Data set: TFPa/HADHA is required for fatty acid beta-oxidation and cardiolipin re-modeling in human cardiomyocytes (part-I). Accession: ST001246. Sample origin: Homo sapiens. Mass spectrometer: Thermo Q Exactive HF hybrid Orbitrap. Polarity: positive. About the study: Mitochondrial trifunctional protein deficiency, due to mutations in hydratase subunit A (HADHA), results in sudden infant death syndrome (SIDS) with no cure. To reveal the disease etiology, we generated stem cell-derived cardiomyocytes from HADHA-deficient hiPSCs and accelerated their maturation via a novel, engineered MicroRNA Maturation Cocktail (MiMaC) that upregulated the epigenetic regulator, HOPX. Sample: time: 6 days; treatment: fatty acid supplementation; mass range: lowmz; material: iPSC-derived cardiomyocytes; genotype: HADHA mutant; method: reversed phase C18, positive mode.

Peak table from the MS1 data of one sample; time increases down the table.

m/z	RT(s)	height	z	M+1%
350.2541	45	3.2e5	1	18
214.0732	46	2.2e5	-	-
230.1401	46	4.5e5	-	-
331.2167	47	5.0e5	1	30
146.0634	48	1.8e5	-	-
288.9217	50	1.9e5	-	-
274.0355	50	1.7e5	-	-
396.3108	51	3.7e5	1	25
440.3369	52	4.1e5	1	28
294.2427	54	5.3e5	1	23
339.3005	54	2.0e5	1	15
304.2998	56	1.6e6	1	24
346.2374	56	1.9e5	-	-
374.2687	56	1.9e5	-	-
144.9821	56	3.8e5	-	-
135.0837	56	1.7e5	-	-
556.2827	57	1.1e6	1	37
511.2243	57	7.8e5	1	38
533.2061	57	6.7e5	1	31
316.2269	57	6.4e5	1	20
344.2584	57	4.3e5	1	24
446.3261	57	3.3e5	1	26
555.2617	57	2.7e5	-	-
528.2509	57	2.0e5	1	37
422.3263	57	9.6e5	1	24
796.4907	57	2.4e5	1	53
385.3786	57	1.6e5	-	-
200.2008	58	3.8e5	-	-
320.2559	58	1.9e6	1	17
214.1017	58	6.1e5	-	-
294.2064	58	3.2e5	-	-
342.3106	59	3.4e5	1	18
263.2369	59	2.9e5	1	19
129.1022	60	4.5e5	-	-
359.3266	60	3.5e5	1	25
412.3209	60	1.7e5	-	-
422.3738	60	1.1e6	1	27
544.3401	61	2.5e5	1	37
383.3632	62	3.3e5	1	24
520.3398	62	2.9e5	1	38
341.3162	63	1.6e6	1	21
318.2403	63	1.0e6	1	19
340.2957	63	2.6e5	1	16
502.2928	63	2.8e5	1	26
374.3265	63	2.0e5	-	-
279.2317	63	1.6e5	-	-
271.2268	64	1.7e5	-	-
318.3002	64	2.9e5	1	22
214.0706	65	1.8e5	-	-
146.0634	65	1.6e5	-	-
313.1433	65	6.0e5	1	22
358.2012	65	4.9e5	1	23
335.1252	65	2.4e5	-	-
341.3162	67	1.0e6	-	-
318.2403	67	6.8e5	-	-
307.2168	67	4.3e5	1	22
371.2492	67	3.8e5	1	33
383.3631	67	2.2e5	-	-
340.2955	67	1.6e5	-	-
184.0995	67	5.3e5	1	10
258.2793	67	2.7e5	1	9
185.1074	67	2.6e5	-	-
466.2928	68	9.0e5	1	22
278.8933	68	2.2e5	-	-
488.2746	68	2.1e5	-	-
284.2946	69	4.2e5	1	17
572.3347	70	2.7e5	1	32
298.3469	70	2.2e5	-	-
398.3051	70	2.0e5	-	-
322.2716	71	8.3e5	1	20
282.2791	71	7.7e5	1	22
320.2559	71	3.5e5	1	16
373.3058	71	2.5e5	1	22
298.2740	72	9.7e5	1	21
530.2878	72	8.7e5	1	27
552.2695	72	1.6e5	-	-
247.2268	72	3.1e5	-	-
264.2530	72	1.8e5	-	-
340.1843	73	1.7e5	-	-
488.2745	74	1.7e6	1	26
510.2566	74	9.2e5	1	24
568.2152	74	2.8e5	1	26
156.1131	74	8.1e5	-	-
496.3394	74	6.7e5	1	30
300.9922	74	1.7e5	-	-
198.1766	74	2.1e5	-	-
298.2740	76	1.7e6	1	19
172.1332	76	1.6e5	-	-
124.0870	77	4.1e5	-	-
474.3578	77	3.6e5	1	34
343.3319	78	1.6e6	1	19
280.2634	78	1.3e6	1	20
320.2559	78	9.0e5	1	17
342.3115	78	2.8e5	1	18
385.3786	78	2.2e5	-	-
259.1473	79	4.3e5	-	-
327.1524	79	3.3e5	1	27
398.3265	80	9.1e5	1	26
478.3215	80	8.4e5	1	32
146.0634	80	1.6e5	-	-
152.0473	81	4.0e5	-	-
302.3052	81	3.6e5	1	23
125.9863	81	2.1e5	-	-
156.1131	81	7.3e5	-	-
518.3217	82	5.3e5	1	27
522.3553	83	1.3e6	1	30
332.3310	83	1.0e6	1	25
156.1131	84	7.1e5	-	-
166.0975	84	4.5e5	-	-
450.3576	84	1.2e6	1	24
146.0633	84	1.6e5	-	-
196.1595	85	1.5e5	-	-
132.1382	86	1.6e5	-	-
424.3419	88	1.2e6	1	27
228.2322	89	1.7e6	1	16
352.2459	89	6.6e5	1	20
172.1331	89	4.9e5	1	16
153.0910	89	2.8e5	-	-
374.3012	89	2.6e5	1	21
417.3684	89	2.1e5	-	-
170.1175	89	7.2e5	1	10
522.3553	90	1.9e6	1	27
444.3682	90	1.3e6	1	32
129.1022	91	4.2e5	-	-
360.2532	92	4.4e5	1	25
532.3367	92	2.4e5	1	29
135.0837	92	1.7e5	-	-
480.3087	92	1.7e5	1	19
284.3310	93	1.6e6	1	20
480.3447	93	2.5e5	1	32
214.1086	93	1.6e5	-	-
256.2997	94	1.9e6	1	18
330.2426	95	4.9e5	1	24
270.3153	95	2.8e5	-	-
375.3215	96	1.8e6	1	23
172.1331	96	7.6e5	1	11
352.2458	96	4.9e5	1	22
188.1280	96	3.5e5	-	-
170.1175	96	2.3e5	-	-
374.3010	96	2.2e5	-	-
417.3684	96	1.7e5	-	-
438.2977	96	4.9e5	1	20
482.3603	96	3.1e5	1	23
304.2998	96	2.7e5	-	-
135.0837	96	1.9e5	-	-
198.1766	97	2.2e5	-	-
476.3735	98	2.2e5	1	29
258.0975	99	2.0e5	-	-
278.2478	100	3.9e5	1	22
323.3055	100	1.9e5	-	-
450.3574	100	5.3e5	1	29
326.3780	100	3.4e5	1	29
372.3470	100	3.4e5	1	26
156.1131	101	7.8e5	-	-
127.5862	101	5.1e5	-	-
127.5893	101	3.3e5	-	-
214.0705	101	1.6e5	-	-
590.2958	102	6.1e5	1	29
600.3247	102	1.7e5	1	21
648.2551	102	1.7e5	-	-
346.2394	102	2.8e5	-	-
331.2166	102	2.1e5	-	-
395.3995	103	1.5e6	1	31
135.0837	103	1.8e5	-	-
129.1022	104	4.3e5	1	6
187.0575	105	3.1e5	-	-
464.3137	105	3.1e5	-	-
146.0634	105	1.7e5	-	-
188.0548	106	3.0e5	-	-
196.1612	107	1.7e5	-	-
214.0800	108	8.2e5	-	-
600.4677	109	1.8e5	-	-
556.4419	109	2.9e5	1	26
512.4155	109	3.2e5	1	27
330.1978	109	2.2e5	-	-
156.1131	110	7.5e5	-	-
150.0267	110	4.0e5	-	-
468.3895	110	3.6e5	1	29
452.3734	110	4.9e5	1	29
424.3633	110	3.5e5	1	22
125.9863	110	1.9e5	-	-
380.3368	111	2.7e5	-	-
135.0837	111	1.9e5	-	-
336.3108	111	1.6e5	-	-
428.3735	111	2.2e5	-	-
146.0633	111	1.7e5	-	-
412.1456	112	2.3e5	-	-
146.9803	112	1.6e5	-	-
245.2263	112	1.2e6	1	20
297.2900	112	9.6e5	1	18
224.2007	112	3.7e5	-	-
184.1697	112	3.6e5	-	-
381.3840	112	2.9e5	-	-
210.1852	112	2.7e5	-	-
198.1766	112	2.7e5	1	23
170.1540	112	2.5e5	-	-
142.1226	112	2.4e5	-	-
179.1794	112	1.7e5	-	-
286.2719	112	1.6e5	-	-
324.3009	113	6.7e5	1	32
318.2192	113	4.2e5	1	14
364.2159	113	3.7e5	-	-
367.3681	113	2.8e5	1	34
156.1383	113	1.9e5	-	-
581.5014	113	1.7e5	-	-
340.2957	114	2.4e5	-	-
421.4150	114	2.8e5	1	23
524.3711	115	3.6e5	1	25
401.2661	116	6.4e5	1	29
180.1594	117	4.8e5	1	6
196.1590	117	1.6e5	-	-
196.1802	118	1.7e5	-	-
559.5199	119	1.7e5	-	-
426.3575	120	6.6e5	1	26
187.0615	121	5.0e5	-	-
401.2660	121	1.7e5	-	-
214.1053	122	3.0e5	-	-
268.2636	122	1.6e5	-	-
146.0634	122	1.8e5	-	-
200.0737	123	3.8e5	-	-
360.3623	123	2.6e5	1	27
211.1935	123	2.3e5	-	-
300.2895	123	2.2e5	-	-
407.2690	124	2.3e5	1	23
379.2377	124	1.8e5	1	35
214.0739	125	2.9e5	-	-
214.1086	125	1.5e5	-	-
546.3529	125	3.1e5	1	33
282.2791	125	2.1e5	-	-
135.0837	125	1.8e5	-	-
478.3891	127	3.2e5	1	28
196.1590	127	1.6e5	-	-
132.1382	128	1.8e5	-	-
482.3242	128	4.7e5	1	30
139.1230	132	2.0e5	-	-
614.4838	132	1.7e5	1	32
314.3418	132	1.6e5	-	-
570.4574	132	2.7e5	1	35
156.1131	133	8.5e5	-	-
526.4314	133	5.1e5	1	29
129.1022	133	5.1e5	-	-
380.2792	133	3.2e5	-	-
200.1645	133	2.5e5	-	-
403.3530	133	2.4e5	1	33
317.1148	133	1.8e5	-	-
323.1965	133	1.6e5	-	-
482.4051	134	7.3e5	1	22
438.3789	135	1.1e6	1	22
214.0704	135	1.6e5	-	-
410.2623	135	1.3e6	1	26
394.3527	135	1.1e6	1	24
387.2793	135	9.2e5	1	29
297.2899	135	7.4e5	1	21
435.3943	135	2.3e5	1	36
377.3261	135	1.7e5	-	-
139.1229	135	1.7e5	-	-
278.2454	136	1.8e6	1	20
350.3264	136	6.5e5	1	21
301.3212	136	4.0e5	1	21
316.2959	136	2.9e5	-	-
333.2997	136	2.5e5	-	-
533.5016	136	2.1e5	-	-
306.3003	136	1.8e5	-	-
124.0870	136	3.7e5	-	-
198.1767	136	2.3e5	-	-
146.0634	136	1.9e5	-	-
454.3891	139	7.7e5	1	31
317.1147	139	1.6e5	-	-
424.2634	139	1.2e6	1	31
135.0838	139	2.2e5	-	-
226.9512	139	1.9e5	-	-
214.0991	140	5.5e5	-	-
452.2948	140	4.0e5	1	42
214.1086	140	2.2e5	-	-
302.1444	141	7.2e5	-	-
269.2263	142	5.5e5	1	24
286.2291	142	1.0e6	1	22
430.3890	143	1.8e6	1	30
135.0837	143	1.9e5	-	-
353.2662	144	2.7e5	1	14
196.1612	144	1.6e5	-	-
214.0702	144	1.5e5	-	-
366.2638	145	7.0e5	-	-
342.3113	146	3.4e5	-	-
466.3293	146	8.4e5	1	34
366.2317	146	5.3e5	-	-
212.2009	146	4.0e5	-	-
434.2189	146	3.6e5	-	-
728.6185	146	2.5e5	-	-
424.1900	146	2.5e5	-	-
184.1696	146	2.5e5	-	-
637.4753	146	2.2e5	-	-
247.2421	147	1.5e6	1	15
214.1017	147	7.2e5	-	-
288.1601	147	4.5e5	-	-
276.5759	147	4.3e5	-	-
124.0870	147	4.0e5	-	-
240.2320	147	3.5e5	-	-
647.5024	147	3.4e5	-	-
142.9481	147	1.7e5	-	-
140.8849	147	2.0e6	-	-
299.3056	147	1.6e6	1	22
140.8884	147	1.3e6	-	-
141.1357	147	8.4e5	-	-
326.3165	147	8.0e5	-	-
141.1392	147	5.0e5	-	-
495.3612	147	4.9e5	1	24
400.3782	147	3.7e5	-	-
918.7460	147	3.3e5	-	-
695.4338	147	2.2e5	-	-
408.2932	148	6.0e5	-	-
288.2870	148	5.7e5	-	-
226.2165	148	5.2e5	-	-
283.5836	148	5.1e5	-	-
280.9831	148	4.5e5	-	-
320.2347	149	3.1e5	-	-
342.3116	149	4.0e5	-	-
403.2816	149	2.8e5	-	-
135.0837	150	2.6e5	-	-
146.0634	150	1.7e5	-	-
423.4307	152	7.8e5	1	30
353.2661	152	3.3e5	1	21
214.0990	153	6.9e5	-	-
196.1779	153	1.6e5	-	-
144.9821	155	2.4e5	-	-
379.2817	155	3.8e5	-	-
403.2820	155	1.6e5	-	-
164.9299	156	1.9e5	-	-
434.1715	156	1.6e5	-	-
259.1473	158	3.4e5	-	-
220.9343	158	1.8e5	-	-
540.4469	158	1.8e5	-	-
419.2768	159	3.0e5	1	27
146.0634	159	1.6e5	-	-
196.1798	159	1.6e5	-	-
414.3213	160	1.8e5	-	-
288.9218	162	1.6e5	-	-
347.2483	162	2.8e5	1	25
174.1277	162	2.2e5	-	-
296.2948	163	6.2e5	1	19
379.2820	163	7.4e5	-	-
270.2793	163	3.5e5	1	19
308.2949	163	3.3e5	1	22
520.3686	164	4.8e5	1	31
156.1131	164	8.5e5	-	-
135.0838	164	2.4e5	-	-
214.0706	166	1.8e5	-	-
131.1624	167	9.7e5	1	5
146.0634	167	1.8e5	-	-
473.4312	167	1.3e6	1	34
430.3638	167	1.1e6	1	25
250.1777	167	1.1e6	1	14
227.2117	167	5.5e5	1	15
487.4467	167	5.1e5	1	33
208.1697	167	4.5e5	1	7
211.1694	167	3.8e5	-	-
193.1587	167	3.2e5	-	-
424.2821	167	2.8e5	1	27
459.4156	167	2.2e5	-	-
445.3742	167	2.2e5	-	-
191.1429	167	1.9e5	-	-
173.1325	167	1.7e5	-	-
270.2427	168	1.8e6	1	16
244.1907	168	7.9e5	1	13
209.1538	168	3.6e5	-	-
175.1482	168	1.8e5	-	-
554.1758	169	7.0e5	1	50
371.1010	169	2.4e5	1	17
130.1612	169	1.8e5	-	-
367.2817	171	1.9e6	1	21
152.0473	171	3.2e5	-	-
196.1801	172	1.7e5	-	-
387.2793	173	2.5e5	-	-
296.2947	174	1.9e5	1	19
430.3893	174	1.8e5	-	-
131.1624	174	1.1e6	-	-
381.2976	174	1.7e5	1	21
518.3687	175	1.3e6	1	30
523.3242	175	4.6e5	1	30
546.4004	175	3.4e5	1	35
211.1935	175	2.7e5	-	-
588.4468	175	2.3e5	1	32
225.2093	175	2.3e5	-	-
164.9205	175	2.2e5	-	-
130.1613	176	2.3e5	-	-
226.1801	176	1.7e6	1	14
473.4312	176	1.4e6	1	28
270.2426	176	1.3e6	1	18
250.1777	176	8.8e5	-	-
487.4469	176	5.7e5	1	28
193.1587	176	2.8e5	-	-
459.4153	176	2.5e5	1	40
208.1697	176	2.5e5	-	-
328.3209	176	2.5e5	-	-
209.1538	176	2.3e5	-	-
175.1482	176	2.0e5	-	-
274.2741	176	1.6e5	-	-
424.2818	176	1.6e5	-	-
181.1585	176	1.6e5	-	-
430.3637	177	1.1e6	1	28
